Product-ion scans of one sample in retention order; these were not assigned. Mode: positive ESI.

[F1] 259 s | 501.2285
153.0374 9%
163.1318 11%
245.0616 9%
249.1877 11%
295.1593 9%
324.1859 9%
397.7136 10%
482.3820 9%
498.5010 9%
501.2287 100%

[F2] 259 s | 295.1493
109.0897 20%
119.0868 21%
132.0661 28%
135.1182 20%
151.0729 21%
166.0854 18%
183.0947 26%
211.1430 19%
276.1318 22%
295.1498 100%

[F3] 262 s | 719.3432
119.0866 17%
128.0755 16%
264.1427 16%
333.2007 15%
351.1749 16%
354.1309 15%
357.1391 21%
383.2321 16%
717.4030 21%
719.3453 100%

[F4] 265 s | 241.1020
93.0689 18%
127.0768 15%
156.1347 12%
163.0756 21%
164.0791 14%
195.1347 9%
223.0994 11%
241.1039 100%

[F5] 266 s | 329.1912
166.0983 12%
211.1280 15%
219.1111 12%
243.0985 11%
269.1761 24%
293.2102 15%
294.2108 12%
297.1026 12%
313.2382 12%
329.1930 100%

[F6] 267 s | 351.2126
93.0345 25%
109.1002 21%
163.1090 16%
191.1057 22%
259.0862 16%
294.1750 23%
312.1201 19%
323.3942 17%
349.2000 25%
351.2118 100%

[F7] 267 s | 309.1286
100.0203 84%
101.0206 88%
155.1116 100%
157.1257 91%
161.1010 84%
166.9568 81%
193.1208 81%
198.0055 100%
290.1721 88%
300.1554 100%

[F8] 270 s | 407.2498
95.0836 20%
99.0803 18%
121.0419 18%
139.0522 19%
207.1426 22%
231.1668 24%
239.1185 20%
375.1162 22%
405.2220 20%
407.2555 100%

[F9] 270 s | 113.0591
113.0587 100%
113.0919 9%

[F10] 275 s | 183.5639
137.1349 24%
160.9768 27%
161.0134 24%
163.0554 30%
165.1780 25%
172.0563 100%
177.9759 24%
179.0216 25%
181.0357 32%
181.0619 25%

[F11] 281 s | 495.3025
177.0978 30%
191.1414 35%
222.1637 39%
249.1109 37%
265.1442 31%
301.2544 34%
391.1601 31%
493.2431 100%
493.3090 30%
495.3045 46%

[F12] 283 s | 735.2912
106.0719 9%
197.0841 9%
251.1214 7%
309.1606 7%
310.1419 7%
399.0527 8%
452.7289 7%
567.8444 7%
733.4130 7%
735.2974 100%

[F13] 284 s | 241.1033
113.0625 24%
160.1189 14%
172.0588 15%
205.0156 17%
223.1351 21%
241.1026 100%

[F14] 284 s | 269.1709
97.0509 8%
205.0809 8%
207.0248 10%
223.1290 64%
233.1143 12%
247.0885 10%
251.2088 15%
252.2012 12%
263.0529 10%
269.1729 100%

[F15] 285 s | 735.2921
127.0655 14%
150.0633 15%
206.0774 13%
251.1589 14%
315.0462 14%
322.1196 13%
355.0793 13%
548.2924 14%
733.3962 14%
735.2918 100%

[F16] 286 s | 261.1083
110.0713 17%
113.0582 46%
114.0662 29%
184.0737 28%
187.0796 32%
197.1174 23%
206.0917 18%
225.1598 22%
227.1988 20%
261.1075 100%

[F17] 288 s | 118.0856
118.0860 100%
118.1063 23%

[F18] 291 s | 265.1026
89.0217 12%
123.1033 13%
155.0390 11%
159.0846 11%
173.0631 13%
191.0886 13%
247.1547 13%
248.1539 12%
253.1036 11%
265.1012 100%

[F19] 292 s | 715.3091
155.1092 16%
171.1152 14%
231.1423 18%
395.1436 16%
443.7397 15%
501.3009 18%
686.8268 19%
711.2834 16%
713.3655 14%
715.3188 100%

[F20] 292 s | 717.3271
91.0532 5%
244.0680 4%
256.1485 5%
345.1756 5%
412.1435 4%
423.2096 5%
459.4958 5%
540.2420 4%
590.7889 5%
717.3310 100%

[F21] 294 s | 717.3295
109.0689 7%
167.0879 6%
219.1405 4%
261.1257 4%
277.1388 5%
287.0997 6%
383.6656 5%
391.2231 5%
581.2680 5%
717.3323 100%

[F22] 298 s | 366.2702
110.0716 20%
111.0761 14%
156.0784 26%
167.1005 12%
210.1077 16%
303.1845 15%
348.1564 14%
348.2535 23%
349.2680 17%
366.2745 100%

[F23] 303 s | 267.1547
120.9410 6%
155.1707 34%
164.8402 6%
227.9562 23%
240.0307 26%
247.1231 27%
249.1465 13%
265.1113 21%
267.1553 100%

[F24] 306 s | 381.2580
175.1207 42%
217.0726 39%
265.1373 47%
271.1637 34%
294.1778 34%
303.1569 38%
323.1071 43%
362.2568 38%
362.3289 38%
379.2534 100%

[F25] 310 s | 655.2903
165.0888 9%
180.0146 9%
194.0824 9%
200.1382 9%
259.1121 9%
269.0796 13%
346.9694 11%
520.7136 10%
653.3347 10%
655.2908 100%

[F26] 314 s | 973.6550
127.0771 8%
268.2623 85%
269.2677 14%
270.2741 8%
371.3260 100%
372.3296 27%
393.2772 7%
393.3105 11%
497.0707 7%
615.3830 7%

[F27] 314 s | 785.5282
145.0948 17%
155.1040 16%
268.2611 87%
269.2662 24%
290.2397 22%
323.2581 18%
371.2882 17%
371.3236 100%
372.3269 21%
393.3103 42%

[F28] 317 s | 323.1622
151.0751 23%
157.0621 23%
165.0550 22%
183.1159 23%
189.1172 30%
219.1784 25%
222.1069 25%
259.1625 22%
279.0678 24%
323.1658 100%

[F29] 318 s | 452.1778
111.1103 19%
155.0692 29%
172.0511 20%
189.1120 20%
239.1000 19%
251.0823 47%
273.0584 19%
303.1952 20%
432.6639 20%
452.1805 100%

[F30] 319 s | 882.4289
155.0702 100%
155.0851 51%
201.0858 48%
217.1074 84%
247.0862 53%
275.0808 43%
433.2116 43%
626.3248 43%
865.4105 69%
882.4348 66%

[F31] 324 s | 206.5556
105.0338 100%
135.0766 15%
160.9934 15%
163.1141 18%
179.0047 30%
195.0500 24%
197.0095 55%
198.0025 16%
198.0249 16%
204.0476 27%

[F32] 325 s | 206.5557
105.0337 100%
106.0392 15%
107.0835 14%
109.1001 22%
160.9820 18%
168.0210 14%
179.0018 41%
195.0488 16%
197.0097 38%
204.0493 16%

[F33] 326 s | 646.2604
149.0600 100%
150.0636 9%
315.1232 55%
316.1254 10%
317.1271 5%
332.1491 13%
335.2627 8%
337.1039 65%
338.1082 12%

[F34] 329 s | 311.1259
99.0408 20%
128.9698 26%
137.1514 20%
193.1179 23%
259.2112 18%
268.2665 22%
277.1389 24%
287.0863 22%
309.1337 100%
311.1257 47%

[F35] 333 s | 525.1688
181.0873 12%
197.1318 11%
234.1071 12%
241.1585 14%
261.1479 11%
303.0843 11%
337.1094 11%
486.3308 14%
487.3635 16%
525.1746 100%

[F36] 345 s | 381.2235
127.1130 15%
136.9182 16%
183.1595 16%
204.9988 19%
207.1744 16%
237.0998 15%
249.1344 25%
339.1677 16%
365.7035 24%
381.2284 100%

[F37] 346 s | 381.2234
137.1024 14%
139.0235 13%
183.1029 18%
269.1838 15%
277.1456 19%
339.0467 13%
363.3044 14%
365.2657 13%
379.3132 14%
381.2245 100%

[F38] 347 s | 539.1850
171.0988 11%
255.1325 12%
285.1790 10%
294.2017 10%
295.2290 11%
316.1786 10%
347.1019 16%
386.9800 11%
442.3817 11%
539.1888 100%

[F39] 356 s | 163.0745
105.0355 33%
107.0710 13%
125.9814 18%
147.1141 14%
163.0728 100%

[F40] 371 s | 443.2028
123.0282 8%
163.0755 9%
278.9845 8%
310.2046 8%
349.2308 7%
423.0367 8%
433.8778 7%
437.1860 8%
440.7367 8%
443.2041 100%

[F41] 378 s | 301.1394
87.0487 24%
90.0549 41%
97.1000 22%
113.0558 22%
123.1189 24%
168.1033 23%
211.2054 26%
212.2089 29%
247.2201 24%
301.1366 100%

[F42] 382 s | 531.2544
133.0841 12%
167.1469 11%
177.0897 11%
213.2141 12%
219.1256 12%
227.1273 12%
283.1777 18%
529.3152 18%
529.3715 12%
531.2544 100%

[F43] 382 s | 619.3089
228.0951 6%
275.2162 5%
499.3623 27%
499.4625 5%
500.3680 9%
503.3376 5%
539.3385 6%
585.2314 5%
617.3926 5%
619.3101 100%

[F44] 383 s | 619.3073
239.0840 3%
243.0890 2%
495.2958 2%
499.3596 8%
500.3658 4%
501.3632 3%
515.3866 2%
539.3493 2%
539.4161 5%
619.3098 100%

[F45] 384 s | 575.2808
118.0935 6%
133.0878 7%
239.0939 8%
383.2794 10%
455.3324 16%
456.3406 9%
495.3353 11%
495.3855 16%
496.3778 8%
575.2824 100%

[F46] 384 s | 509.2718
93.0729 6%
125.0935 7%
170.0924 5%
308.2267 6%
385.2625 6%
385.2899 5%
425.3919 6%
429.3182 100%
430.3190 15%
451.3743 6%

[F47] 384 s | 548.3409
133.0865 38%
165.0885 26%
177.1130 48%
283.1725 74%
302.2078 25%
451.3580 100%
452.3731 56%
468.3903 65%
469.3882 73%
545.3457 26%

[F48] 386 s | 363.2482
213.2256 24%
215.0557 29%
255.0657 14%
294.2325 22%
335.7794 25%
345.2049 25%
354.6708 20%
360.4133 11%
361.2342 17%
363.2471 100%

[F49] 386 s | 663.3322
283.1107 4%
363.2432 2%
543.3872 13%
544.3831 8%
561.3911 3%
562.3976 3%
563.3990 4%
583.4315 2%
661.4736 3%
663.3361 100%

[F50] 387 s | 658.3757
392.1057 5%
561.3976 100%
562.3998 30%
563.4014 7%

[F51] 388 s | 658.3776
137.1233 6%
140.0208 7%
177.1137 7%
265.1312 6%
349.3098 7%
403.1893 7%
442.2525 8%
561.3970 100%
562.4010 42%
563.4000 14%

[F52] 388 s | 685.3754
105.0674 12%
133.0888 14%
233.1909 15%
301.1599 13%
325.2411 12%
584.4460 16%
605.4227 100%
606.4243 54%
683.4331 19%
683.4733 14%

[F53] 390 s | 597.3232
163.0759 13%
205.1243 8%
239.1096 9%
301.2153 8%
407.2946 8%
449.2828 8%
496.4012 8%
517.2933 17%
517.3694 100%
518.3745 26%

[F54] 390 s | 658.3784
134.0878 7%
254.1573 7%
361.2803 9%
451.3451 7%
561.3992 100%
562.3967 26%
563.4026 7%
621.7277 7%
639.4418 7%
644.6326 7%

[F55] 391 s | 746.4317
162.1362 5%
397.2292 5%
487.3019 6%
543.3153 5%
631.4296 8%
649.4484 100%
650.4490 35%
651.4554 10%
731.4379 6%
744.4212 5%

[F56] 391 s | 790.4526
133.0865 5%
200.0420 5%
202.1516 6%
227.1363 7%
357.2148 6%
693.4775 100%
694.4824 43%
695.4882 14%
778.7068 6%
787.4952 6%

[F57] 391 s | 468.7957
83.0872 41%
196.0875 37%
221.0667 39%
232.1186 39%
257.2525 49%
258.2500 33%
276.1351 38%
283.1713 41%
333.1793 42%
468.7990 100%

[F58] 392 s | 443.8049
89.0597 48%
133.0831 100%
134.0863 34%
144.0792 35%
146.0941 35%
169.1948 41%
221.1376 39%
333.1862 45%
351.2152 34%
435.2932 40%

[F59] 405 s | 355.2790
81.0541 16%
117.0529 20%
131.0863 17%
160.0008 22%
193.1180 14%
259.2626 14%
294.2126 26%
313.2788 22%
331.3047 16%
355.2796 100%

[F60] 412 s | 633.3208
171.1094 6%
249.1247 7%
283.0847 7%
338.1046 7%
375.1703 6%
513.3755 13%
514.3839 12%
541.3025 7%
553.3614 10%
633.3259 100%

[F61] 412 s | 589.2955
190.1294 12%
215.1435 10%
239.0847 10%
265.1732 10%
279.2046 10%
375.1857 10%
393.2422 12%
469.3474 16%
541.8401 12%
589.2990 100%

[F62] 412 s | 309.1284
93.0690 17%
100.0500 17%
139.0821 24%
146.0774 17%
158.9644 22%
207.0108 17%
217.1197 22%
288.0315 21%
293.1781 17%
309.1288 100%

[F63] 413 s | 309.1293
163.1060 9%
181.0521 5%
183.8577 6%
195.1012 7%
200.8537 8%
203.8736 7%
218.1947 9%
249.1935 11%
290.2763 5%
309.1304 100%

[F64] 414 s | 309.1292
180.1449 7%
184.8528 4%
242.8589 5%
247.1511 6%
247.2733 7%
261.2827 6%
307.1607 5%
307.2200 6%
307.2549 6%
309.1300 100%

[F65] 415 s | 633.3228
122.1067 6%
161.0651 9%
211.1339 6%
337.1125 6%
365.1277 6%
425.2187 6%
513.3856 11%
585.3742 7%
630.2361 6%
633.3229 100%

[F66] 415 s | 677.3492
175.0916 7%
205.1665 7%
239.0940 8%
331.2368 6%
477.1685 6%
550.5238 6%
557.4028 21%
558.4300 6%
577.4343 10%
677.3493 100%

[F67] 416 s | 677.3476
213.9995 6%
240.0891 5%
287.1432 7%
329.2317 7%
450.9545 5%
539.0981 5%
557.4010 13%
629.8809 6%
674.6626 6%
677.3517 100%

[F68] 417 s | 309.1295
165.9874 11%
184.8825 7%
208.1725 7%
247.1228 7%
253.0909 5%
261.9751 5%
268.8367 7%
293.2491 6%
304.8543 5%
309.1302 100%

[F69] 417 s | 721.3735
184.1035 6%
280.0566 6%
458.1086 7%
469.2665 7%
473.2828 5%
577.3170 6%
620.4106 8%
719.4259 9%
719.4967 6%
721.3796 100%

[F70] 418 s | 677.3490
191.1189 8%
207.1050 8%
241.0899 9%
262.1686 7%
309.1357 9%
349.2419 7%
366.1291 8%
557.4045 8%
573.4047 7%
677.3480 100%

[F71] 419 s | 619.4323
181.1247 9%
241.1212 10%
274.9449 11%
289.1648 12%
311.2722 13%
315.1562 9%
447.2540 10%
616.4847 9%
617.3934 10%
619.4385 100%

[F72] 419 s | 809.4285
133.0910 16%
179.0961 15%
283.1582 17%
289.2020 15%
314.1565 22%
506.2718 17%
690.4730 17%
708.4874 23%
791.4564 17%
809.4330 100%

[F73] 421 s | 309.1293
86.0982 12%
123.1211 9%
168.8737 9%
182.0961 12%
200.8595 12%
287.1667 11%
307.1924 14%
307.2203 9%
307.2552 12%
309.1310 100%

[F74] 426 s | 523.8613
89.0615 65%
114.1384 43%
133.0845 78%
177.1092 100%
197.2318 64%
285.2720 58%
377.2163 45%
403.2382 44%
515.3473 53%
515.8869 52%

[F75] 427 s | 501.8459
87.0431 60%
133.0869 100%
177.1079 96%
188.0998 51%
240.1201 54%
286.2157 53%
333.1849 60%
413.2817 58%
493.2982 51%
501.8467 88%

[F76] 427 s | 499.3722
89.0564 55%
109.1020 58%
133.0852 100%
149.1378 55%
177.1107 91%
210.1137 50%
377.2157 59%
395.7137 53%
490.8530 61%
497.3602 53%

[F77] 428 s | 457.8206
89.0606 57%
133.0856 69%
177.1180 100%
210.1253 48%
232.1485 49%
333.1908 78%
349.2309 49%
437.1903 46%
449.3084 79%
449.8179 74%

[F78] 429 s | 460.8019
99.1139 15%
133.0843 16%
210.1051 14%
232.8864 14%
351.7018 16%
377.2092 19%
423.7540 15%
450.3207 16%
457.8318 16%
460.8042 100%

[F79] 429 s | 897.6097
145.1016 4%
177.1164 5%
235.0950 5%
369.2932 5%
370.3145 4%
471.2304 5%
817.5515 9%
893.6595 10%
894.6525 7%
897.6091 100%

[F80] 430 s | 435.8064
89.0586 100%
102.0658 55%
127.1478 54%
133.0875 55%
178.1245 51%
285.2744 55%
289.1576 77%
333.1968 57%
427.2950 51%
427.5255 52%

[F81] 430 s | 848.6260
89.0617 12%
90.0619 13%
133.0859 49%
159.1032 12%
175.0969 10%
177.1123 35%
198.2255 11%
515.2611 12%
832.6029 12%
848.6272 100%

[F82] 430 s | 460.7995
103.0782 67%
149.1304 65%
167.0977 49%
173.0815 60%
221.1314 56%
244.1174 65%
330.1611 72%
400.2865 60%
425.3295 56%
460.8040 100%

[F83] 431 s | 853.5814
239.1494 4%
253.1358 3%
292.2276 3%
471.2541 3%
515.2479 5%
808.0026 5%
832.6538 3%
849.6364 4%
850.6278 4%
853.5850 100%

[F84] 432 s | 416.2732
85.1015 18%
89.0595 34%
156.1796 17%
253.0757 17%
253.1834 17%
255.1487 26%
286.2835 18%
309.1049 17%
379.4137 16%
416.2749 100%

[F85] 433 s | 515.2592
139.1479 8%
220.1528 9%
239.1445 14%
239.2018 8%
285.1794 7%
397.2725 7%
410.2739 8%
435.3738 16%
513.3611 18%
515.2633 100%

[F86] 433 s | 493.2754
97.0668 5%
163.1115 4%
166.9977 6%
237.1917 6%
283.1887 5%
364.2804 5%
413.2820 12%
413.3230 100%
414.3271 19%
430.0791 5%

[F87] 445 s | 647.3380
177.1131 4%
337.1751 5%
338.1193 4%
527.3906 18%
528.4085 4%
543.3961 6%
544.3881 4%
558.6554 5%
567.4433 4%
647.3412 100%

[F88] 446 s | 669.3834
153.0940 11%
227.1902 12%
242.2854 13%
251.1625 11%
413.2802 13%
503.3501 12%
545.4063 15%
589.4287 100%
590.4366 23%
590.5854 14%

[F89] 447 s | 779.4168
290.2154 8%
416.0050 6%
435.3271 6%
485.2856 5%
511.3476 6%
659.4677 10%
660.4661 13%
678.4813 7%
679.4669 8%
779.4221 100%

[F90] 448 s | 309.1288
218.8663 7%
227.1784 10%
242.7755 10%
258.8616 4%
305.8364 5%
309.1287 100%

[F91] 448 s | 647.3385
181.0498 9%
265.0871 8%
279.1714 8%
323.1791 8%
335.2108 9%
393.2858 8%
439.3465 14%
527.3910 18%
645.4414 13%
647.3421 100%

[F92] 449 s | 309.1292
117.0938 8%
142.0145 9%
251.9082 7%
257.1920 5%
263.2281 7%
290.2703 6%
305.8611 4%
309.1288 100%

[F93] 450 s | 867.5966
284.8132 8%
287.1471 7%
646.5606 7%
749.5327 10%
765.5312 8%
766.4579 7%
766.5486 9%
779.4413 7%
863.6559 9%
867.6005 100%

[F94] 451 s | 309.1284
171.1379 8%
183.1403 10%
191.0062 10%
203.0187 7%
207.1683 7%
223.0934 7%
251.2065 7%
274.8324 13%
307.2342 4%
309.1296 100%

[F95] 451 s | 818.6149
133.0860 31%
177.1134 30%
185.0100 17%
269.0167 17%
717.5166 21%
721.5009 71%
722.5085 23%
723.5212 25%
816.9364 25%
818.6152 100%

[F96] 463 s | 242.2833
123.1167 23%
174.8915 14%
203.0187 8%
242.2798 100%

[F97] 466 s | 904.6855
115.1119 55%
173.1539 67%
175.1312 30%
231.1972 24%
248.0512 28%
365.1288 28%
515.2740 27%
621.4150 25%
889.8632 25%
904.6971 100%

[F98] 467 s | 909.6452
115.1113 3%
117.1177 3%
173.1572 4%
195.1828 4%
231.1917 4%
647.4736 4%
898.5893 3%
905.6887 9%
906.7075 5%
909.6506 100%

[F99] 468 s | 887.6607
87.0472 26%
173.1549 100%
174.1566 38%
191.1721 26%
231.1929 43%
250.2111 40%
290.2454 26%
347.2851 44%
348.2878 29%
405.3225 26%

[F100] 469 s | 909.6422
99.0826 5%
250.2079 5%
444.8035 8%
613.3949 5%
615.4286 6%
680.4667 6%
701.5842 6%
906.6646 7%
906.7040 8%
909.6486 100%

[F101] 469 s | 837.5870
115.1092 9%
161.1163 8%
470.6762 9%
501.9810 12%
626.2009 8%
737.5115 8%
746.4023 8%
797.3583 8%
833.6495 8%
837.5941 100%

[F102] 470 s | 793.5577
133.0867 15%
157.1246 7%
288.9488 7%
475.1364 10%
513.3505 7%
529.2781 9%
569.0233 7%
595.3245 9%
787.0607 6%
793.5648 100%

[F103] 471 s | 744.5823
101.1007 17%
177.1135 15%
265.1737 13%
397.2457 14%
441.2862 13%
560.8959 16%
625.9861 14%
629.4438 13%
646.1611 14%
744.5873 100%

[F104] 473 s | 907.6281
117.0892 17%
285.2295 11%
417.2447 10%
485.2592 12%
526.2707 11%
544.2295 12%
565.1992 11%
788.5060 16%
904.7209 10%
907.6322 100%

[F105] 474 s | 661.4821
133.0861 4%
193.0536 3%
291.2166 3%
423.2331 3%
467.2969 3%
515.3943 3%
637.8829 4%
657.5168 3%
659.4996 5%
661.4854 100%

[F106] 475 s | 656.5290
97.0646 23%
133.0855 35%
134.0920 26%
177.1113 33%
179.1251 17%
300.9206 18%
639.5026 29%
640.5200 34%
641.5119 20%
656.5309 100%

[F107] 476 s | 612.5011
89.0628 62%
117.0892 51%
133.0865 57%
177.1122 62%
180.1208 51%
200.0191 52%
269.2616 46%
372.2285 45%
595.4737 88%
612.4963 100%

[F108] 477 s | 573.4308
144.0793 6%
253.7921 6%
261.1079 6%
325.0685 6%
333.2119 6%
393.2067 6%
433.2400 5%
496.4753 5%
527.9034 5%
573.4327 100%

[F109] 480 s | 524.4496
96.0434 26%
133.0866 24%
157.1243 21%
270.3153 25%
355.1101 27%
407.2460 21%
501.3239 26%
507.4293 38%
508.4207 36%
522.5956 100%

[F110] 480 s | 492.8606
81.0343 50%
115.1100 100%
133.1048 55%
173.1501 90%
232.1983 48%
239.1494 48%
255.2727 55%
293.2088 53%
371.2364 52%
403.7331 50%

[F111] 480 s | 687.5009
123.0837 12%
270.8459 7%
282.2777 10%
305.1367 8%
487.3018 11%
604.2780 10%
606.4927 9%
618.3253 10%
627.6701 9%
687.5031 100%

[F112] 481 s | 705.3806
327.1435 12%
490.3531 10%
585.4266 14%
586.4398 13%
605.4485 11%
625.4170 10%
657.8044 10%
702.5003 12%
703.5089 23%
705.3813 100%

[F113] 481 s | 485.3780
81.0343 28%
115.1123 45%
173.1509 41%
175.1341 20%
185.1321 27%
231.1850 23%
343.3207 21%
405.2911 21%
483.3358 27%
485.3798 100%

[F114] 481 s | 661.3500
427.3245 13%
429.3276 14%
497.3633 16%
541.3396 17%
541.4172 29%
542.3687 16%
542.4058 14%
581.4645 22%
583.4735 16%
661.3544 100%

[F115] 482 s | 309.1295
245.0178 7%
273.1219 4%
309.1303 100%

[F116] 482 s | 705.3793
115.0746 9%
243.1106 9%
281.2514 10%
283.1248 8%
361.2760 13%
465.1736 7%
585.4407 15%
586.4382 7%
603.4454 8%
705.3792 100%

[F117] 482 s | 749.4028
287.1458 17%
327.1398 13%
461.2818 14%
599.4459 14%
624.1873 22%
629.4522 25%
631.5076 14%
647.4917 18%
648.4824 16%
749.4048 100%

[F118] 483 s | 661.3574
117.0979 16%
147.1069 12%
288.1329 11%
361.2648 11%
453.3606 13%
541.4033 24%
542.4168 22%
658.3661 15%
659.4805 13%
661.3542 100%

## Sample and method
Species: Homo sapiens
Acquired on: maXis
Method: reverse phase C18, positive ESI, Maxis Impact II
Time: Week 3
Clinical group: healthy
Material: skin swab, armpit
Project: Lululemon clothes study
